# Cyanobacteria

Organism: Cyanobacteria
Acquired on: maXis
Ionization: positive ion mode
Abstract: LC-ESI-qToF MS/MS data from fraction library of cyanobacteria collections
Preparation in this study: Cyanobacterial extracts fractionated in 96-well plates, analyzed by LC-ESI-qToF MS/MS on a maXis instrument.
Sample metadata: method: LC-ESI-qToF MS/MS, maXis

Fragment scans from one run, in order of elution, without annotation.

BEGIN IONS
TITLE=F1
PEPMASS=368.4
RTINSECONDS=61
135.1 1
139.1 1
203.1 1
209.2 1
221.9 1
222.0 1
283.7 1
301.2 2
302.2 1
324.3 3
325.3 1
328.2 1
333.0 1
345.2 1
366.1 1
366.4 1
366.4 1
368.4 100
END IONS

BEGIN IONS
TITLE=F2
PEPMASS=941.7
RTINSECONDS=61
95.1 5
105.0 6
190.9 6
226.9 5
236.9 5
278.9 6
335.2 12
336.2 4
371.2 7
471.2 6
533.1 5
559.1 5
603.5 5
613.8 5
629.5 7
630.5 5
657.9 6
851.7 5
937.7 5
941.4 5
941.7 100
941.8 6
END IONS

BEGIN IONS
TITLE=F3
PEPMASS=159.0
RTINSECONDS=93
90.5 35
98.0 50
99.0 15
99.5 16
101.5 21
107.0 71
108.0 16
108.5 30
116.0 100
116.5 21
117.0 10
117.0 25
117.5 17
125.0 23
128.0 10
137.0 43
138.5 29
140.0 11
146.0 28
146.5 10
147.0 12
159.0 14
END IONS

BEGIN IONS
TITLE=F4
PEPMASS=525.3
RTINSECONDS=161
70.4 5
160.1 4
196.9 5
267.3 5
274.9 5
323.2 4
374.8 6
388.9 5
393.2 8
394.2 4
406.9 4
428.9 4
500.5 5
523.3 7
523.6 5
525.3 100
END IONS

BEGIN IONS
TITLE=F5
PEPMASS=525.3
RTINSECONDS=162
208.6 5
293.2 5
314.0 6
321.9 6
347.2 5
361.0 4
370.9 4
371.9 5
372.9 5
379.4 7
386.5 7
388.9 5
394.2 4
419.4 6
421.0 4
443.0 5
451.2 5
480.3 5
523.3 8
523.3 5
525.2 5
525.3 100
END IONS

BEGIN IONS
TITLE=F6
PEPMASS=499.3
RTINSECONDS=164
153.0 8
201.0 9
226.9 6
262.9 9
300.5 8
304.4 8
314.2 7
318.8 9
323.4 13
340.8 7
344.2 7
348.1 8
355.9 8
376.0 9
392.0 8
393.2 19
423.0 7
467.2 8
497.2 8
497.3 14
499.1 12
499.3 100
END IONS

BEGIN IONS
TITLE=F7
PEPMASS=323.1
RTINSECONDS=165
107.5 5
153.0 4
166.0 4
171.1 5
175.1 5
177.1 6
182.1 4
183.0 5
184.0 4
188.1 5
202.5 5
217.1 8
229.1 4
231.5 5
241.2 5
251.1 6
264.2 4
266.0 4
285.0 4
321.1 5
321.1 12
323.1 100
END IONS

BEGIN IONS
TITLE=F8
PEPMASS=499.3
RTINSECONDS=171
105.1 2
113.1 3
137.1 3
176.1 2
258.0 2
260.0 3
261.1 4
348.9 2
349.2 6
352.7 2
355.0 3
389.5 2
393.2 39
394.2 12
395.2 3
399.9 2
403.5 2
440.1 3
467.2 5
496.3 2
497.2 3
499.3 100
END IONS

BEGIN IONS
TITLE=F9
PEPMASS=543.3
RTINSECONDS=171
109.8 6
155.0 6
158.3 6
221.1 6
230.0 6
252.1 6
286.9 5
303.2 6
320.2 5
348.0 6
349.2 6
365.2 7
381.9 7
409.2 6
433.5 8
437.2 67
438.2 8
439.2 9
442.0 6
465.5 6
536.2 6
543.3 100
END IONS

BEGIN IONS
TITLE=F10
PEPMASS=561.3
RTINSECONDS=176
171.1 8
174.0 7
180.0 7
184.1 8
186.0 7
305.2 18
308.8 10
332.2 6
336.1 7
349.2 100
350.2 12
364.0 7
405.9 7
438.1 7
455.4 7
458.1 7
469.0 7
480.1 8
486.9 7
497.6 9
511.0 8
561.3 70
END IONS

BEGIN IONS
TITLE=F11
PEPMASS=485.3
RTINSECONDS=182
174.0 78
242.2 81
261.1 90
273.1 59
278.2 63
314.0 60
357.0 76
361.2 68
362.9 62
404.9 59
412.3 100
413.3 87
425.3 68
443.0 62
444.2 57
450.1 65
464.6 60
466.4 59
470.3 91
483.1 65
483.3 59
485.2 65
END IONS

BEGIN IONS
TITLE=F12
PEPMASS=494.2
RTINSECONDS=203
164.1 9
173.1 7
174.0 7
193.0 7
252.8 10
286.0 7
294.9 7
295.2 8
330.5 8
337.3 7
352.8 9
370.9 8
378.9 7
385.2 6
416.2 6
426.6 7
430.9 8
438.0 7
441.2 7
453.0 10
492.2 13
494.2 100
END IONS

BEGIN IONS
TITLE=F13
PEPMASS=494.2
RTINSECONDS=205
132.1 5
179.1 5
218.1 6
224.5 6
258.0 5
288.9 5
304.1 5
350.9 10
354.9 5
368.9 5
397.9 5
413.0 6
415.0 5
437.0 5
471.2 5
472.5 6
475.2 5
492.2 15
492.3 5
492.3 13
494.1 5
494.2 100
END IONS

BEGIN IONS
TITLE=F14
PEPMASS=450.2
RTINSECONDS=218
102.0 2
120.5 2
135.1 2
163.0 2
175.1 2
201.0 2
245.0 2
250.9 2
323.9 2
325.1 2
332.0 2
344.3 2
353.9 2
368.2 2
373.2 2
374.4 2
387.7 2
400.1 2
405.7 2
437.1 2
448.3 2
450.2 100
END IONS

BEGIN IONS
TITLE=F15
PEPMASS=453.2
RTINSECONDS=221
101.0 4
147.0 4
163.0 4
184.0 3
205.4 4
235.9 4
258.6 5
275.1 4
281.9 4
288.7 4
299.0 4
306.1 4
306.1 3
322.5 4
333.0 8
362.5 3
365.6 3
375.1 3
430.0 4
450.2 7
451.2 5
453.2 100
END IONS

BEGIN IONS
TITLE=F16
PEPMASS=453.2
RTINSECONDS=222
102.6 1
214.9 1
234.0 1
236.4 1
262.0 1
297.4 1
303.1 1
313.2 1
320.9 1
324.2 2
355.9 1
360.9 1
372.9 1
374.6 1
379.0 1
400.7 2
424.2 2
443.5 2
450.2 4
451.2 2
453.0 2
453.2 100
END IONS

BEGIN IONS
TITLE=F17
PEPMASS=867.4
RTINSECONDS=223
453.0 3
453.2 100
454.2 27
455.2 11
END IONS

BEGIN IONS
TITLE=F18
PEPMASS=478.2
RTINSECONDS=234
54.0 5
61.1 5
159.0 4
183.0 5
194.1 4
227.9 4
284.9 4
293.1 5
304.9 4
327.9 5
334.8 4
335.2 5
342.5 4
377.9 5
377.9 4
417.1 5
422.2 4
475.3 7
475.8 5
476.3 4
478.2 5
478.2 100
END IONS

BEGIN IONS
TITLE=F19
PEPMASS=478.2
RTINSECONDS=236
70.8 4
134.0 6
201.1 6
241.1 5
245.1 4
248.1 4
261.1 4
317.1 4
322.9 6
343.2 6
350.9 4
359.5 6
363.5 7
403.1 5
420.1 5
435.0 4
435.3 6
443.2 4
476.2 4
476.3 4
478.1 5
478.2 100
END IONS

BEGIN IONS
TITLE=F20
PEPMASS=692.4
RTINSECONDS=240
97.2 6
157.8 8
278.2 14
279.2 6
305.4 7
331.2 6
349.2 6
350.9 6
356.9 6
371.2 6
435.8 6
437.2 100
438.0 5
438.2 33
439.2 11
441.0 6
453.2 7
533.8 6
571.1 6
646.1 6
687.6 6
692.4 6
END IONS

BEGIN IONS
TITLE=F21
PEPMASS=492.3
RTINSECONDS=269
212.0 11
227.0 9
231.5 7
280.9 9
288.9 7
289.0 7
295.9 10
334.8 8
356.9 7
367.9 11
377.3 7
393.5 11
409.7 10
411.1 7
414.9 8
416.2 7
446.9 10
454.8 9
470.2 7
484.2 11
490.3 14
492.2 100
END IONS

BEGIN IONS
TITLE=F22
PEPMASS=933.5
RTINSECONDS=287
478.2 100
479.2 22
480.2 23
481.2 7
END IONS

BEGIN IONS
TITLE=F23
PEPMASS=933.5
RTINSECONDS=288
478.2 100
479.2 26
480.2 33
481.2 10
END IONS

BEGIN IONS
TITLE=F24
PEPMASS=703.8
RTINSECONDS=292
165.1 13
224.2 13
362.2 13
388.2 13
424.2 36
426.2 10
427.2 10
432.2 18
438.2 17
439.2 14
440.2 10
456.3 14
458.3 14
475.2 100
475.7 84
476.2 90
476.7 29
477.2 29
477.7 13
494.2 24
495.2 19
703.8 19
END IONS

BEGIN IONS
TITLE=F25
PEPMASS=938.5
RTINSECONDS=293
478.2 100
479.2 42
480.2 87
481.2 23
482.2 5
END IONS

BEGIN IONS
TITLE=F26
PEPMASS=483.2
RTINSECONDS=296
480.2 100
481.2 55
END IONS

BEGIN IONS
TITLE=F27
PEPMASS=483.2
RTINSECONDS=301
137.4 4
206.9 3
250.9 3
255.9 3
285.7 3
296.5 3
407.3 3
451.6 4
467.7 4
478.2 3
479.2 4
480.2 100
481.0 4
481.2 3
481.2 61
END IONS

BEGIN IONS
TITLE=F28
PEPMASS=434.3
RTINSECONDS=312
100.7 5
121.1 6
129.1 5
145.6 6
155.1 6
165.1 5
201.7 6
217.0 5
221.1 6
227.0 5
253.1 7
313.9 6
331.9 5
374.0 6
378.2 5
382.4 8
382.8 6
391.2 5
411.1 5
423.3 5
431.8 6
434.3 100
END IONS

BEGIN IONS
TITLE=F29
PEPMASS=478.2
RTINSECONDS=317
478.2 100
END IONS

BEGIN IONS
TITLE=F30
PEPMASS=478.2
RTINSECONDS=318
210.1 1
222.9 1
233.0 1
235.2 1
313.4 1
344.9 1
363.2 1
372.2 1
372.7 1
410.2 1
428.2 1
432.2 1
477.9 1
478.0 1
478.2 100
478.4 1
END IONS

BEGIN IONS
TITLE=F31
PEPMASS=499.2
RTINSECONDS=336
94.5 14
135.1 7
226.9 7
230.1 8
274.8 7
279.0 11
288.9 10
370.9 9
371.2 7
372.0 8
375.8 8
377.9 9
399.1 9
412.9 9
419.2 9
426.1 9
443.1 9
443.8 7
480.1 11
496.2 100
497.2 79
499.2 70
END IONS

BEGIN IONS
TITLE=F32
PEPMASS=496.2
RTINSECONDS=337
130.0 6
171.1 7
207.2 8
227.0 7
346.0 6
353.9 6
361.8 6
371.2 5
381.3 6
406.2 6
419.2 7
424.8 11
429.4 6
442.2 6
473.9 5
487.6 6
493.3 69
494.2 11
494.3 52
494.4 5
496.2 100
496.3 7
END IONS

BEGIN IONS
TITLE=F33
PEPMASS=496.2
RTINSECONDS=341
108.0 8
227.0 5
245.2 6
253.1 5
272.3 5
274.0 5
288.9 11
313.2 5
388.0 5
419.2 6
420.2 5
433.1 5
453.0 7
460.2 5
460.7 5
466.2 6
491.9 5
493.3 7
493.3 38
494.3 23
494.3 34
496.2 100
END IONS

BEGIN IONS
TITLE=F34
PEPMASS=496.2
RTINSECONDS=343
128.0 4
215.1 5
227.0 8
243.2 4
288.9 8
298.5 4
406.3 4
421.2 4
452.9 4
457.3 4
471.2 5
487.5 5
493.2 4
493.3 9
493.3 37
493.4 5
493.4 5
494.2 20
494.3 24
495.8 5
496.2 100
496.3 4
END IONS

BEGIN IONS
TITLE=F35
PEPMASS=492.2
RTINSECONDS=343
172.0 13
199.0 12
223.6 14
258.9 10
383.2 11
385.2 11
401.2 11
407.2 11
421.2 11
427.1 11
427.2 10
432.2 14
442.0 14
442.2 13
458.2 10
464.9 13
465.3 11
486.5 11
488.9 12
492.2 13
492.2 100
492.3 10
END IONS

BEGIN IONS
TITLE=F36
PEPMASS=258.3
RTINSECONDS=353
60.7 7
120.1 7
121.6 7
132.9 6
136.2 6
143.0 7
150.1 7
173.0 9
174.8 6
181.0 8
183.1 6
189.2 7
200.1 7
201.0 7
214.9 7
233.1 7
240.3 5
246.1 5
256.3 11
256.3 22
258.2 5
258.3 100
END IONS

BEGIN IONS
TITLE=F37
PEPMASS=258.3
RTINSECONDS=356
108.0 6
127.1 5
144.1 6
151.0 6
153.8 6
160.1 6
176.9 6
189.2 6
192.2 6
197.0 5
212.0 5
214.9 6
220.6 6
224.2 6
230.5 6
232.9 6
239.2 6
241.3 6
256.3 9
256.3 23
258.2 6
258.3 100
END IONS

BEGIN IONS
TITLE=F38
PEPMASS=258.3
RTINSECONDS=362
93.1 4
106.7 5
109.1 4
156.7 4
166.7 7
180.0 4
192.9 4
194.9 4
208.6 4
208.9 5
220.7 5
235.9 5
237.0 4
239.0 5
240.3 4
251.9 4
254.6 4
255.0 4
256.3 9
256.3 36
258.2 4
258.3 100
END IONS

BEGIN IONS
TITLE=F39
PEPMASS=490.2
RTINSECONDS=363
120.1 8
289.9 9
328.0 9
330.9 10
378.6 8
383.2 11
396.0 8
401.2 19
402.2 9
406.2 11
409.2 8
417.0 9
418.3 8
419.2 14
425.2 10
437.2 13
442.2 15
443.2 15
444.2 9
447.5 8
471.3 9
490.2 100
END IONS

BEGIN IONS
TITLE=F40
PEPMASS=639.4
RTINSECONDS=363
148.0 8
149.8 9
220.9 9
225.0 9
226.9 10
302.9 9
366.9 9
371.2 9
385.2 9
414.8 8
422.9 10
477.8 10
485.1 9
488.0 8
494.3 13
547.7 9
583.1 8
609.8 11
629.3 8
636.4 9
636.5 9
639.4 100
END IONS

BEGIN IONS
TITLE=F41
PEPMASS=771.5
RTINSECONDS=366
216.9 4
220.9 4
227.0 5
301.1 5
368.5 5
387.3 6
420.9 5
486.4 4
491.0 6
493.2 5
509.9 4
553.8 6
566.9 6
588.9 4
617.9 4
656.0 7
658.7 5
664.9 5
670.7 5
701.1 4
702.8 4
771.5 100
END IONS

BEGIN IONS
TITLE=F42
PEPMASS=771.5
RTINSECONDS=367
134.0 3
227.0 5
288.9 3
313.2 2
362.9 3
368.8 3
465.2 3
479.3 3
482.9 3
485.9 3
511.2 4
541.8 3
552.2 3
638.7 4
651.5 3
653.6 3
661.4 3
679.7 3
683.8 4
712.7 4
717.8 3
771.5 100
END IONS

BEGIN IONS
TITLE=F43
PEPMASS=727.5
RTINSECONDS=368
135.1 3
141.8 5
167.6 4
226.9 3
311.2 4
321.2 3
329.2 3
350.9 4
420.2 3
435.9 3
441.3 3
486.9 4
582.8 4
589.2 4
596.8 3
607.7 3
627.9 3
641.3 4
678.7 4
695.8 5
723.5 4
727.5 100
END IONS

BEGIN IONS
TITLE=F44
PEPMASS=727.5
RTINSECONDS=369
227.0 4
356.9 2
360.9 2
401.2 3
484.8 2
517.3 2
531.2 2
543.3 3
616.4 2
618.8 3
629.8 3
640.8 2
647.1 2
656.8 2
657.8 3
670.3 2
679.3 2
680.7 2
727.5 100
727.6 2
727.7 2
727.8 2
END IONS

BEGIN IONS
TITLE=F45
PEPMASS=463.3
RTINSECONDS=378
104.4 8
111.0 7
131.1 7
133.0 7
155.1 7
170.9 10
171.1 14
211.9 6
215.1 8
218.1 9
254.0 8
300.9 12
337.2 8
349.2 6
383.1 6
384.2 6
397.3 7
400.0 8
414.2 7
419.1 7
419.2 11
463.3 100
END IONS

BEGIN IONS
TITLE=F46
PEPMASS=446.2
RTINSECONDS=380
154.4 3
188.1 2
227.0 2
239.9 2
260.6 3
287.2 2
296.6 2
306.9 2
341.2 2
349.3 2
352.9 2
362.4 2
371.2 2
375.2 2
419.2 2
424.2 2
426.3 2
435.2 3
443.3 2
444.2 2
446.1 2
446.2 100
END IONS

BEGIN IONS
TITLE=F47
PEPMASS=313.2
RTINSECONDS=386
46.1 1
88.8 2
126.2 2
149.1 1
172.2 1
180.9 2
185.4 2
195.1 1
211.6 2
213.1 2
213.5 1
214.9 1
219.0 2
220.4 1
248.9 2
253.6 1
277.4 1
295.2 1
310.1 2
311.2 1
313.2 2
313.2 100
END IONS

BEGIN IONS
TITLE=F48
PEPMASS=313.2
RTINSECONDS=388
96.0 2
122.8 2
124.7 2
136.0 2
145.0 2
146.3 2
154.1 2
181.0 2
183.6 2
187.1 2
202.0 2
216.7 2
224.9 2
231.7 2
249.6 2
252.5 2
265.7 2
273.0 2
290.5 2
308.3 2
311.2 2
313.2 100
END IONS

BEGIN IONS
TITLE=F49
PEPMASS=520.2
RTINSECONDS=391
520.2 100
END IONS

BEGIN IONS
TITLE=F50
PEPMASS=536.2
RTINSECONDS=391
71.6 4
129.0 7
165.0 4
247.1 5
315.2 4
317.9 4
373.1 5
378.9 5
391.1 7
419.2 5
424.9 5
434.2 5
440.8 6
451.1 5
480.9 4
481.2 5
490.8 5
493.2 4
526.3 6
536.2 100
536.3 3
536.6 5
END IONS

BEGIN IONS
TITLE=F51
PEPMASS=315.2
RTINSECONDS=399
53.1 1
105.7 1
115.1 1
161.6 1
162.0 1
167.3 1
174.3 2
178.0 1
184.3 1
196.7 1
229.0 1
231.4 1
241.0 1
243.2 1
248.9 1
257.2 1
258.3 1
274.1 1
295.1 1
313.2 10
313.3 1
315.2 100
END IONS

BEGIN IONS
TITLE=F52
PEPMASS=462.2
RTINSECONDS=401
172.1 6
175.1 5
199.1 5
209.4 5
226.9 7
269.1 5
316.2 5
379.9 4
385.2 6
391.0 5
392.9 5
397.1 5
399.5 5
406.2 5
413.7 5
415.2 4
441.2 5
457.8 5
459.2 5
460.2 6
460.3 5
462.2 100
END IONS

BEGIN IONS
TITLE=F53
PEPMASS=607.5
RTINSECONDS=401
115.0 5
135.0 5
150.3 8
189.2 7
227.0 6
250.9 6
313.2 7
315.2 100
316.2 13
335.2 6
338.1 6
387.2 6
400.9 7
486.8 6
517.9 6
536.1 5
561.1 5
578.8 7
604.5 5
604.6 5
605.4 6
607.4 6
END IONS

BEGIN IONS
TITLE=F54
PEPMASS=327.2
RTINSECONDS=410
79.4 4
119.1 18
120.1 7
133.0 6
134.9 5
208.1 4
211.0 6
215.1 5
233.9 5
241.2 5
244.1 5
249.1 7
249.8 5
265.9 5
269.1 5
276.1 5
279.2 6
286.3 7
287.3 5
308.2 5
327.2 100
327.4 11
END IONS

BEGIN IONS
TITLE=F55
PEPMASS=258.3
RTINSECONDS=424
91.7 8
92.8 9
95.1 7
116.0 8
136.4 9
143.9 8
170.0 8
177.1 7
189.2 9
202.0 7
207.2 9
215.2 6
216.0 7
220.9 9
225.1 9
237.9 8
250.9 7
251.7 7
256.2 7
256.3 14
256.3 6
258.3 100
END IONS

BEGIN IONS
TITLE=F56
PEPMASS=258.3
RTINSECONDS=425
61.1 7
122.1 8
132.8 9
151.1 8
153.5 8
159.0 8
165.0 9
165.1 7
174.9 10
179.0 9
182.1 12
207.2 10
212.0 9
214.0 10
216.1 11
217.0 8
226.2 8
240.0 8
240.3 10
256.3 12
256.3 10
258.3 100
END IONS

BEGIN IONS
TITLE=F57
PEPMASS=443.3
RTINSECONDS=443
55.5 8
95.1 9
148.1 6
207.5 8
221.1 8
227.0 7
242.9 9
244.2 8
288.9 11
288.9 8
320.9 7
343.1 6
362.9 6
368.6 6
373.2 6
378.7 9
380.3 7
401.2 8
404.9 10
441.3 9
443.2 7
443.3 100
END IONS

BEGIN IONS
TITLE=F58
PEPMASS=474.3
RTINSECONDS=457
125.2 4
141.0 3
174.1 3
201.0 3
206.0 4
215.1 3
265.2 4
273.0 3
325.1 3
354.5 3
355.9 3
378.8 3
381.9 3
401.6 3
403.8 3
406.2 3
438.3 3
438.3 4
442.2 3
474.2 4
474.3 100
474.4 3
END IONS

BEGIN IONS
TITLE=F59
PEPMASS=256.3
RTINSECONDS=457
121.1 6
132.7 7
142.0 5
171.0 4
185.7 8
186.0 5
189.0 5
207.2 5
214.9 8
221.9 6
222.1 5
237.1 6
238.2 7
254.1 5
256.2 6
256.3 100
END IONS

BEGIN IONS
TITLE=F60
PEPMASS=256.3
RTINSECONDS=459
46.8 3
55.6 3
103.1 3
106.1 3
111.1 4
130.0 3
145.1 3
157.7 3
175.8 4
179.3 4
191.2 3
207.8 3
226.6 3
227.9 4
231.9 3
233.9 3
235.6 4
237.2 3
241.3 3
250.0 3
256.2 4
256.3 100
END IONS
